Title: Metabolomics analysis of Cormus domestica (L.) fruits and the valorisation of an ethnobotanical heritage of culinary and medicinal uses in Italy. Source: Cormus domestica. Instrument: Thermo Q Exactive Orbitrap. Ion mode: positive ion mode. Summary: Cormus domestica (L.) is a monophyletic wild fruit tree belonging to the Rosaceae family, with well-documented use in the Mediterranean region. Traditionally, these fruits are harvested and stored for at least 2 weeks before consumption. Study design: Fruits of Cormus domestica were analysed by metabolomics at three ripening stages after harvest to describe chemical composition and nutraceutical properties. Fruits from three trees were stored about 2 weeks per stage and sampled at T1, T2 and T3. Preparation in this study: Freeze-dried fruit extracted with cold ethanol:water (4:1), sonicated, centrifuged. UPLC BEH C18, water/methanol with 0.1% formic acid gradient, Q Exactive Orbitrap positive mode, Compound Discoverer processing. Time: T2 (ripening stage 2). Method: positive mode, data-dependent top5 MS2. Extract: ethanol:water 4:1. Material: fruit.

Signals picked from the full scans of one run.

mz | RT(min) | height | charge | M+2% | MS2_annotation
101.0082 | 0.38 | 1.8e8 | - | - |
133.0344 | 0.40 | 5.0e8 | 1 | 14 |
116.9858 | 0.40 | 1.6e8 | - | - |
128.0191 | 0.40 | 1.5e8 | 1 | 15 |
102.9702 | 0.40 | 1.4e8 | - | - |
121.0163 | 0.40 | 1.4e8 | - | - |
120.0196 | 0.40 | 1.2e8 | 1 | - |
142.0348 | 0.40 | 1.1e8 | 1 | 1 |
147.0137 | 0.40 | 1.0e8 | 1 | 29 |
232.9991 | 0.40 | 9.6e7 | - | - |
137.0293 | 0.40 | 9.5e7 | 1 | 16 |
132.9980 | 0.40 | 9.4e7 | 1 | 83 |
218.9834 | 0.40 | 7.0e7 | - | - |
110.0086 | 0.40 | 6.6e7 | - | - |
120.9806 | 0.40 | 6.4e7 | - | - |
134.0352 | 0.40 | 6.1e7 | - | - |
123.0136 | 0.40 | 5.5e7 | - | - |
151.0449 | 0.40 | 5.1e7 | 1 | 15 |
165.0242 | 0.40 | 3.8e7 | - | - |
148.9755 | 0.40 | 3.5e7 | - | - |
130.9650 | 0.40 | 3.3e7 | - | - |
151.0085 | 0.40 | 3.2e7 | - | - |
125.9861 | 0.40 | 2.8e7 | 1 | - |
247.0147 | 0.40 | 2.5e7 | - | - |
114.9875 | 0.40 | 2.2e7 | - | - |
162.9911 | 0.40 | 2.1e7 | - | - |
214.9883 | 0.40 | 2.1e7 | - | - |
200.9728 | 0.40 | 2.0e7 | - | - |
120.0220 | 0.40 | 1.9e7 | - | - |
91.0239 | 0.40 | 1.5e7 | - | - |
249.0452 | 0.40 | 1.3e7 | - | - |
143.9966 | 0.40 | 1.2e7 | - | - |
143.0355 | 0.40 | 1.2e7 | 1 | - |
146.0296 | 0.40 | 1.0e7 | - | - |
179.0398 | 0.40 | 9.6e6 | - | - |
112.0061 | 0.40 | 9.4e6 | - | - |
165.0606 | 0.40 | 9.2e6 | - | - |
125.0112 | 0.40 | 8.9e6 | - | - |
105.0032 | 0.41 | 3.9e8 | 1 | 16 |
101.0083 | 0.41 | 3.5e8 | 1 | 13 |
86.9926 | 0.41 | 1.8e8 | 1 | 14 |
84.9596 | 0.41 | 1.0e8 | - | - |
221.0419 | 0.45 | 2.8e9 | 1 | 7 |
219.0264 | 0.45 | 2.5e9 | 1 | 7 |
104.1068 | 0.45 | 4.8e8 | 1 | - |
201.0157 | 0.45 | 5.5e7 | 1 | 6 |
249.0368 | 0.45 | 4.8e7 | - | - |
111.0437 | 0.45 | 7.8e6 | - | - | C6H7O2+
383.0947 | 0.47 | 8.0e7 | - | - |
258.1098 | 0.47 | 4.3e7 | - | - |
543.1315 | 0.47 | 1.4e7 | - | - |
120.0653 | 0.47 | 1.1e7 | - | - |
270.1180 | 0.47 | 8.3e6 | - | - |
85.0283 | 0.48 | 1.9e8 | - | - |
381.0791 | 0.48 | 1.7e8 | 1 | 6 |
109.0282 | 0.48 | 4.7e7 | - | - | C6H5O2+
146.0809 | 0.48 | 2.0e7 | - | - |
138.0547 | 0.48 | 1.3e7 | - | - |
309.1177 | 0.48 | 1.3e7 | 1 | - |
110.0598 | 0.48 | 1.0e7 | - | - |
507.1915 | 0.48 | 8.5e6 | 1 | - |
487.1653 | 0.48 | 8.0e6 | 1 | - |
116.0704 | 0.49 | 9.7e8 | 1 | - |
134.0809 | 0.49 | 3.2e7 | 1 | - |
307.1021 | 0.49 | 2.5e7 | 1 | - |
229.0703 | 0.49 | 2.3e7 | 1 | - |
458.1862 | 0.49 | 2.0e7 | - | - |
132.1016 | 0.49 | 1.9e7 | - | - |
131.1176 | 0.49 | 1.6e7 | - | - |
335.0371 | 0.49 | 1.5e7 | - | - |
70.0649 | 0.49 | 1.5e7 | - | - |
241.0701 | 0.49 | 1.4e7 | 1 | - |
176.0915 | 0.49 | 1.1e7 | - | - |
295.1021 | 0.49 | 9.9e6 | - | - |
272.1126 | 0.49 | 9.2e6 | - | - |
211.0596 | 0.49 | 8.2e6 | - | - |
127.0388 | 0.50 | 4.7e8 | 1 | 1 |
145.0493 | 0.50 | 3.8e8 | 1 | 1 |
85.0283 | 0.50 | 2.6e8 | 1 | 1 |
130.0861 | 0.50 | 1.3e8 | 1 | - |
204.0864 | 0.50 | 8.1e7 | - | - | C8H14NO5+
289.0915 | 0.50 | 7.6e7 | 1 | 2 | C12H17O8+
271.0809 | 0.50 | 4.6e7 | 1 | - | C12H15O7+
279.0707 | 0.50 | 3.6e7 | - | - | C10H15O9+
148.0601 | 0.50 | 3.5e7 | 1 | - |
229.1543 | 0.50 | 2.5e7 | - | - |
247.0809 | 0.50 | 2.2e7 | 1 | - |
253.0702 | 0.50 | 2.0e7 | 1 | - |
160.0966 | 0.50 | 1.9e7 | - | - |
247.0574 | 0.50 | 1.8e7 | - | - |
259.0809 | 0.50 | 1.7e7 | 1 | - |
206.1020 | 0.50 | 1.4e7 | 1 | - |
146.0921 | 0.50 | 1.3e7 | - | - |
222.0968 | 0.50 | 1.2e7 | 1 | - |
268.1036 | 0.50 | 1.2e7 | - | - |
199.0597 | 0.50 | 1.2e7 | 1 | - |
281.0864 | 0.50 | 1.1e7 | - | - |
423.0892 | 0.50 | 1.1e7 | - | - |
218.1019 | 0.50 | 9.5e6 | - | - |
181.0492 | 0.50 | 9.3e6 | - | - |
263.0758 | 0.50 | 8.8e6 | - | - |
183.0861 | 0.51 | 8.7e8 | 1 | 1 | C6H14O6 [M+H]+
325.1129 | 0.51 | 4.3e8 | 1 | 2 |
129.0544 | 0.51 | 2.8e8 | 1 | 1 | C6H9O3+
165.0756 | 0.51 | 2.4e8 | 1 | 1 | C6H13O5+
147.0650 | 0.51 | 1.7e8 | 1 | 1 |
97.0283 | 0.51 | 1.6e8 | 1 | 1 | C5H5O2+
111.0439 | 0.51 | 1.2e8 | 1 | - | C6H7O2+
163.0598 | 0.51 | 1.0e8 | 1 | 4 |
99.0439 | 0.51 | 1.0e8 | 1 | - | C5H7O2+
109.0283 | 0.51 | 6.0e7 | 1 | - | C6H5O2+
128.0704 | 0.51 | 5.6e7 | 1 | - | C6H10NO2+
342.1391 | 0.51 | 4.5e7 | 1 | - | C12H24NO10+
98.9840 | 0.51 | 3.9e7 | - | - |
159.0649 | 0.51 | 2.9e7 | 1 | - | C7H11O4+
83.0490 | 0.51 | 2.6e7 | 1 | - |
174.0758 | 0.51 | 2.4e7 | 1 | - | C7H12NO4+
347.0944 | 0.51 | 2.1e7 | 1 | - |
87.0439 | 0.51 | 2.1e7 | - | - |
223.0597 | 0.51 | 1.9e7 | 1 | - |
261.0367 | 0.51 | 1.8e7 | 1 | - |
81.0333 | 0.51 | 1.8e7 | 1 | - | C5H5O+
188.0914 | 0.51 | 1.6e7 | 1 | - |
509.1472 | 0.51 | 1.0e7 | 1 | - |
383.1154 | 0.51 | 9.7e6 | 1 | - |
157.0493 | 0.51 | 8.9e6 | - | - |
367.1208 | 0.51 | 8.9e6 | - | - |
73.0282 | 0.51 | 8.2e6 | - | - |
91.0388 | 0.51 | 7.8e6 | - | - |
85.0283 | 0.52 | 3.1e8 | 1 | - |
203.0524 | 0.52 | 2.0e8 | 1 | 1 |
118.0860 | 0.52 | 9.3e7 | 1 | - |
365.1050 | 0.52 | 7.3e7 | 1 | 3 |
117.0545 | 0.52 | 6.6e7 | 1 | - |
115.0388 | 0.52 | 4.5e7 | 1 | - |
226.1281 | 0.52 | 1.7e7 | 1 | - | C8H20NO6+
141.0543 | 0.52 | 1.5e7 | 1 | - | C7H9O3+
298.1493 | 0.52 | 1.2e7 | 1 | - |
101.0232 | 0.52 | 9.6e6 | - | - |
177.0755 | 0.52 | 8.5e6 | - | - |
220.1176 | 0.52 | 8.3e6 | - | - |
180.0864 | 0.54 | 7.3e7 | 1 | - |
198.0969 | 0.54 | 6.0e7 | 1 | 3 |
360.1496 | 0.54 | 4.1e7 | 1 | - |
103.0388 | 0.54 | 3.9e7 | 1 | - | C4H7O3+
193.0704 | 0.54 | 2.0e7 | 1 | 17 | C7H13O6+
113.0231 | 0.54 | 1.4e7 | - | - |
143.0337 | 0.54 | 1.4e7 | 1 | 23 |
527.1576 | 0.54 | 1.1e7 | 1 | - |
175.0599 | 0.54 | 1.1e7 | 1 | 17 |
139.0387 | 0.54 | 8.5e6 | 1 | - |
137.0806 | 0.54 | 8.1e6 | - | - |
101.0595 | 0.55 | 2.1e7 | 1 | - | C5H9O2+
133.0493 | 0.55 | 1.6e7 | 1 | - |
161.0442 | 0.55 | 1.2e7 | 1 | 13 |
119.0701 | 0.55 | 1.2e7 | - | - |
125.0231 | 0.55 | 7.8e6 | - | - |
314.1078 | 0.56 | 2.1e7 | 1 | - | C10H20NO10+
89.0231 | 0.56 | 1.4e7 | - | - |
157.0105 | 0.57 | 7.4e7 | 1 | - |
319.0632 | 0.57 | 2.1e7 | 1 | - | C10H16NaO10+
179.0547 | 0.57 | 1.0e7 | 1 | - |
254.1594 | 0.58 | 1.6e7 | 1 | - |
217.0677 | 0.58 | 1.5e7 | 1 | - |
215.0521 | 0.58 | 8.9e6 | 1 | - |
210.0969 | 0.58 | 7.9e6 | - | - |
245.0628 | 0.58 | 7.7e6 | 1 | - |
89.0595 | 0.60 | 4.6e7 | 1 | - | C4H9O2+
129.0520 | 0.61 | 1.5e7 | - | - |
497.1470 | 0.61 | 7.6e6 | 1 | - | C17H30NaO15+
127.0388 | 0.66 | 1.8e8 | - | - |
229.1543 | 0.66 | 1.1e7 | 1 | - | C11H21N2O3+
129.0544 | 0.69 | 6.3e7 | - | - |
209.1018 | 0.69 | 6.1e7 | 1 | 1 | C8H17O6+
210.0606 | 0.69 | 3.7e7 | 1 | 2 |
215.0160 | 0.70 | 1.1e8 | 1 | 1 |
162.0581 | 0.70 | 4.0e7 | - | - |
129.0180 | 0.70 | 3.1e7 | 1 | - |
147.0285 | 0.70 | 1.7e7 | 1 | - |
139.0024 | 0.70 | 1.6e7 | 1 | - | C6H3O4+
175.0235 | 0.70 | 1.4e7 | 1 | - | C6H7O6+
193.0340 | 0.70 | 8.3e6 | 1 | - | C6H9O7+
170.0809 | 0.71 | 1.8e7 | 1 | - | pyridoxine, C8H11NO3 [M+H]+
275.0734 | 0.71 | 1.1e7 | 1 | 5 | C9H16NaO8+
261.0942 | 0.71 | 8.9e6 | 1 | - |
319.0997 | 0.72 | 8.4e6 | 1 | - | C11H20NaO9+
231.0838 | 0.77 | 1.1e8 | 1 | 1 |
439.1783 | 0.77 | 1.1e7 | 1 | - |
113.0595 | 0.78 | 1.3e7 | 1 | - |
145.0494 | 0.84 | 7.6e7 | - | - |
182.0810 | 0.84 | 1.4e7 | - | - |
85.0283 | 0.85 | 7.6e7 | - | - | C4H5O2+
115.0389 | 0.85 | 1.6e7 | - | - |
132.1017 | 0.93 | 7.1e7 | - | - |
171.0262 | 0.93 | 4.0e7 | 1 | - |
171.0624 | 0.93 | 2.2e7 | 1 | - | C6H12NaO4+
113.0596 | 0.93 | 2.0e7 | 1 | - |
268.1038 | 0.93 | 1.1e7 | 1 | - |
73.0647 | 0.97 | 3.1e7 | - | - |
73.0648 | 1.01 | 7.1e7 | - | - |
